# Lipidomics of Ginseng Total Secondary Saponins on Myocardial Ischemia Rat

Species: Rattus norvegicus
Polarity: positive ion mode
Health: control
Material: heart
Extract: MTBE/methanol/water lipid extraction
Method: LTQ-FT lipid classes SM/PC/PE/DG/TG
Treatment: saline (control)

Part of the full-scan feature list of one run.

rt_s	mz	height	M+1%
731	744.553	6.7e4	-
731	806.616	2.6e4	-
732	806.537	7.5e4	-
733	703.574	1.1e6	38
734	740.522	4.1e5	36
735	832.584	5.9e5	53
735	706.537	1.6e5	34
737	764.521	1.0e6	50
737	729.589	1.8e5	-
739	782.568	8.0e6	44
740	790.537	1.3e5	49
743	758.568	4.0e6	44
743	808.584	8.3e5	42
745	904.590	1.6e5	48
746	784.584	2.7e6	47
746	740.522	3.3e5	49
746	720.552	6.4e4	-
749	716.522	5.0e5	35
749	766.537	2.9e5	40
749	766.558	9.4e4	-
750	796.584	4.7e5	-
750	746.568	7.3e4	-
752	742.537	3.1e5	39
753	834.599	2.6e6	52
753	417.300	6.9e4	-
754	772.584	2.7e5	56
756	734.568	2.9e6	41
756	731.605	6.3e5	35
758	760.584	2.0e6	47
758	836.616	2.8e5	54
760	792.552	6.7e5	53
761	810.599	5.2e6	50
762	405.300	1.6e5	-
764	786.599	6.8e6	46
766	786.536	3.5e4	-
767	786.669	2.7e4	-
768	836.616	1.7e5	-
768	718.538	5.9e4	-
769	634.540	7.1e5	39
770	768.553	1.3e6	45
771	812.616	6.3e5	60
771	824.615	3.7e5	41
771	720.589	1.3e5	-
772	744.553	1.1e6	42
772	774.600	1.9e5	-
772	746.605	1.0e5	55
773	838.631	5.5e5	49
774	800.615	3.9e5	41
774	794.568	2.1e5	56
774	771.636	6.8e4	-
774	758.569	6.5e4	-
775	782.569	1.6e5	46
775	770.569	7.9e4	-
778	762.600	5.5e5	45
778	918.687	5.9e4	-
779	796.584	1.9e5	49
779	660.555	3.7e4	-
780	788.615	5.0e6	45
781	759.637	9.2e5	53
782	814.631	3.8e5	58
782	811.668	2.9e5	44
783	785.652	5.0e5	52
784	636.556	1.6e5	63
784	566.551	1.0e5	-
784	657.485	5.2e4	-
786	746.569	2.9e5	45
786	592.566	1.3e5	42
786	784.586	3.1e4	-
786	808.584	2.5e4	-
787	812.604	3.1e4	-
788	802.631	1.5e5	43
788	686.571	1.2e5	35
788	638.571	7.0e4	-
788	761.588	3.8e4	-
788	840.648	3.7e4	-
789	806.569	3.2e4	-
789	834.600	3.1e4	-
789	785.587	2.1e4	-
790	773.652	3.8e5	51
790	748.621	6.7e4	-
790	723.510	1.0e5	-
791	680.479	1.3e6	49
791	663.453	6.8e5	41
791	731.491	6.8e4	74
793	799.668	3.2e5	55
793	688.587	6.0e4	-
793	680.516	3.7e4	-
793	793.598	3.5e4	-
794	645.545	6.5e4	-
795	662.571	1.3e6	43
795	683.500	1.4e5	36
796	667.526	1.2e5	50
797	946.718	7.3e4	-
797	790.632	5.6e4	-
798	612.556	9.3e4	-
798	816.647	8.3e4	45
800	622.612	2.4e4	-
800	638.571	1.7e5	45
800	809.650	7.2e4	48
800	659.500	4.0e4	-
801	787.667	2.1e6	43
801	813.683	1.1e6	49
801	835.666	3.6e4	57
801	648.629	3.1e4	-
801	806.568	2.7e4	-
801	761.588	2.4e4	-
801	810.626	2.0e4	-
802	759.572	2.0e4	-
803	594.582	1.2e5	43
803	576.571	5.3e4	-
805	646.612	7.8e4	50
805	664.587	2.7e4	-
805	809.586	8.7e3	-
806	620.597	1.4e5	42
807	960.734	3.0e4	-
810	809.622	2.7e4	-
810	744.553	1.6e4	-
811	801.683	8.1e5	45
811	680.582	7.2e4	54
811	823.666	6.2e4	54
811	827.699	4.4e4	41
812	706.598	1.9e4	-
813	793.556	1.6e4	-
814	620.561	5.5e4	-
814	608.597	3.0e4	-
815	744.592	3.3e5	53
815	727.565	5.5e4	52
816	634.613	8.2e4	37
816	749.547	5.3e4	42
816	765.521	4.7e4	-
816	656.594	1.6e4	-
817	974.750	6.6e4	71
817	996.733	1.4e4	-
818	650.644	3.3e4	56
819	815.580	8.5e3	-
821	870.695	2.6e4	-
821	684.202	1.9e4	-
822	815.699	1.3e6	49
822	837.681	8.9e4	61
822	407.850	3.2e4	43
822	841.715	2.9e4	-
823	630.618	3.6e4	-
823	853.655	2.4e4	-
824	622.613	1.7e5	40
824	644.594	3.5e4	-
824	769.556	1.5e4	-
824	686.584	1.3e4	-
825	648.628	1.9e5	44
825	670.610	2.9e4	48
826	844.680	9.3e4	65
828	703.527	1.6e4	-
829	682.598	5.0e4	51
829	708.613	2.2e4	-
831	810.625	1.1e4	-
832	622.576	7.4e4	35
832	643.505	4.3e4	51
832	627.532	1.8e4	-
834	829.715	6.7e4	46
834	848.631	2.9e4	65
834	697.540	6.6e3	-
835	636.628	1.1e5	45
835	658.610	2.4e4	-
835	618.618	2.0e4	53
835	662.644	1.2e4	-
836	634.540	1.0e4	-
839	808.584	7.7e3	-
840	680.515	2.9e4	-
842	769.557	8.0e3	-
845	833.584	1.8e5	62
846	812.653	4.5e6	62
846	406.327	1.3e5	50
846	863.666	7.8e4	54
846	701.493	6.6e4	-
846	840.686	3.6e4	-
846	813.601	1.8e4	-
847	795.628	4.1e5	58
847	650.644	9.0e4	43
847	813.694	3.2e4	-
847	793.599	2.7e4	-
847	817.610	1.7e5	70
847	812.603	5.7e4	46
847	815.581	3.7e4	-
847	812.705	2.8e4	-
847	813.717	2.6e4	-
847	812.760	1.9e4	-
847	812.522	1.7e4	-
851	814.577	6.8e4	-
851	837.710	4.5e4	55
851	702.497	2.2e4	-
856	679.511	9.9e4	41
856	810.600	2.8e4	-
856	696.538	2.5e4	-
856	905.680	9.7e3	-
857	717.467	9.5e3	-
858	760.585	1.1e4	-
859	764.521	6.4e3	-
862	793.556	9.0e3	-
862	634.540	8.9e3	-
863	964.900	2.9e4	55
867	533.527	1.2e4	-
870	738.660	1.5e4	-
871	790.692	1.0e4	-
871	806.569	6.8e3	-
872	768.553	2.2e4	-
872	842.722	1.1e4	-
872	783.572	1.1e4	-
872	816.706	9.1e3	-
872	590.237	8.5e3	-
873	894.754	3.9e4	52
873	868.739	1.9e4	-
874	915.684	9.8e3	-
874	944.770	8.7e3	-
875	794.601	8.2e3	-
878	758.568	1.1e4	52
880	792.553	1.7e4	-
881	769.556	1.1e4	-
884	440.358	1.5e4	-
885	880.717	6.4e5	66
885	901.646	8.5e4	72
885	885.672	6.5e4	52
885	863.691	4.8e4	57
885	931.728	1.9e4	70
886	717.467	9.7e3	-
894	818.723	5.0e4	50
894	920.770	3.5e4	54
894	792.707	2.5e4	64
894	946.785	1.8e4	-
894	849.694	1.0e4	-
895	844.738	1.0e5	58
895	865.668	2.2e4	60
896	891.683	3.2e4	65
896	901.725	2.5e4	70
896	875.709	2.0e4	-
897	896.769	2.2e5	65
897	870.754	1.4e5	56
897	917.699	4.9e4	54
897	810.626	1.1e4	-
897	897.734	7.9e3	-
900	893.772	5.2e4	49
900	914.702	2.2e4	42
900	898.727	1.8e4	-
902	812.654	3.1e4	-
904	744.553	7.2e3	-
906	806.569	1.2e4	-
907	783.572	1.6e4	-
907	634.540	8.4e3	-
907	812.606	8.2e3	-
908	810.600	4.4e4	-
908	948.801	1.3e4	-
909	832.738	1.1e4	-
909	793.557	6.8e3	-
910	858.753	1.7e4	-
910	681.518	7.4e3	-
910	808.585	7.2e3	-
911	922.785	5.4e4	59
911	786.600	3.6e4	43
911	782.569	3.6e4	-
911	811.603	2.2e4	-
911	758.569	2.1e4	-
911	760.585	1.4e4	54
911	884.769	1.3e4	-
911	784.586	1.3e4	-
915	759.572	1.0e4	-
920	948.800	1.5e4	64
920	943.714	1.1e4	-
921	894.702	3.5e4	-
921	867.682	2.8e4	-
922	820.738	1.3e5	59
922	877.725	3.8e4	-
922	851.709	2.1e4	-
922	841.667	1.3e4	-
923	794.723	3.1e4	49
923	436.385	1.7e4	-
924	872.769	6.8e5	61
924	846.754	3.1e5	54
924	904.743	1.9e4	-
925	898.785	5.1e5	61
926	878.728	2.6e4	-
927	893.699	6.6e4	-
927	919.715	4.5e4	77
927	903.740	2.9e4	-
927	868.686	1.9e4	-
927	899.749	1.2e4	-
935	811.603	1.4e4	-
935	951.820	8.2e3	-
936	702.496	8.5e3	-
936	760.584	8.3e3	-
936	634.540	7.6e3	-
937	834.754	1.9e4	73
937	758.569	1.3e4	-
937	787.603	1.1e4	-
937	783.572	1.1e4	-
939	860.769	2.9e4	60
939	881.699	7.7e3	-
940	886.785	2.8e4	59
941	924.801	4.3e4	68
941	945.730	1.3e4	-
941	808.737	1.1e4	67
943	956.748	2.0e4	59
943	940.774	1.9e4	43
943	793.557	6.3e3	-
944	935.820	6.3e4	51
944	929.757	9.3e3	-
953	869.699	4.6e4	63
954	851.779	1.7e4	-
955	696.538	3.0e4	-
956	853.725	4.3e4	53
956	815.581	2.0e4	-
956	849.739	1.2e4	-
956	843.683	1.2e4	-
957	874.785	1.0e6	62
957	848.769	5.6e5	66
957	822.754	1.3e5	59
957	679.511	1.3e5	46
957	792.595	1.0e5	42
957	879.741	5.6e4	61
957	809.622	4.7e4	63
957	796.738	3.5e4	57
957	437.392	1.8e4	66
958	900.800	5.6e5	62
958	921.730	5.6e4	-
958	905.679	3.0e4	-
958	905.756	2.6e4	-
959	895.714	8.2e4	58
960	900.762	1.4e4	-
961	922.733	3.1e4	-
962	927.662	1.0e4	-
967	768.554	8.1e3	-
967	811.603	8.0e3	-
968	782.569	9.6e3	-
968	758.568	5.9e3	-
973	836.769	1.2e4	-
974	863.788	1.3e4	-
976	888.801	2.2e4	53
977	926.816	2.1e4	69
977	862.785	2.1e4	-
977	872.770	6.2e3	-
978	786.600	1.5e4	-
978	947.745	9.8e3	-
978	792.554	6.6e3	-
982	898.786	6.2e3	-
983	783.572	6.3e3	-
984	702.496	7.6e3	-
985	813.658	1.0e4	31
990	829.723	1.3e4	-
992	851.788	1.9e5	30
992	824.770	1.5e5	56
992	845.699	2.0e4	61
992	872.718	1.9e4	-
993	856.744	1.7e4	-
994	905.824	1.8e4	-
995	438.400	1.3e4	-
995	810.600	1.2e4	-
995	923.709	7.0e3	-
996	876.801	5.2e5	61
996	850.785	3.5e5	-
996	902.816	2.7e5	61
996	881.756	3.6e4	57
996	907.771	2.2e4	-
996	927.661	1.2e4	-
997	679.511	1.3e5	39
997	792.595	7.7e4	41
997	897.730	7.4e4	49
997	871.715	4.1e4	-
997	809.622	3.8e4	40
997	855.741	3.1e4	-
997	923.746	2.9e4	59
997	928.831	1.9e4	-
998	696.537	2.1e4	-
998	905.679	9.7e3	-
1001	811.603	9.0e3	-
1004	874.785	1.1e4	-
1011	838.785	9.2e3	-
1012	864.801	1.0e4	-
1012	848.770	7.6e3	-
1013	890.816	1.2e4	82
1013	865.804	9.8e3	-
1015	833.583	6.4e3	-
1017	590.237	6.8e3	-
1021	875.789	6.0e3	-
1023	768.553	7.5e3	-
1024	813.658	9.7e3	-
1024	403.232	6.2e3	-
1029	681.518	6.5e3	-
1031	930.848	1.4e4	-
1031	858.760	9.7e3	-
1033	926.765	1.3e4	-
1033	909.788	1.1e4	-
1033	768.553	6.0e3	-
1034	878.816	1.6e5	65
1034	904.832	1.0e5	63
1034	852.801	9.6e4	58
1034	899.746	3.2e4	53
1034	809.622	2.4e4	-
1034	883.772	1.7e4	81
1034	873.730	1.5e4	54
1034	931.851	1.0e4	-
1034	794.601	6.6e3	-
1035	857.832	4.9e4	51
1035	814.577	4.4e4	44
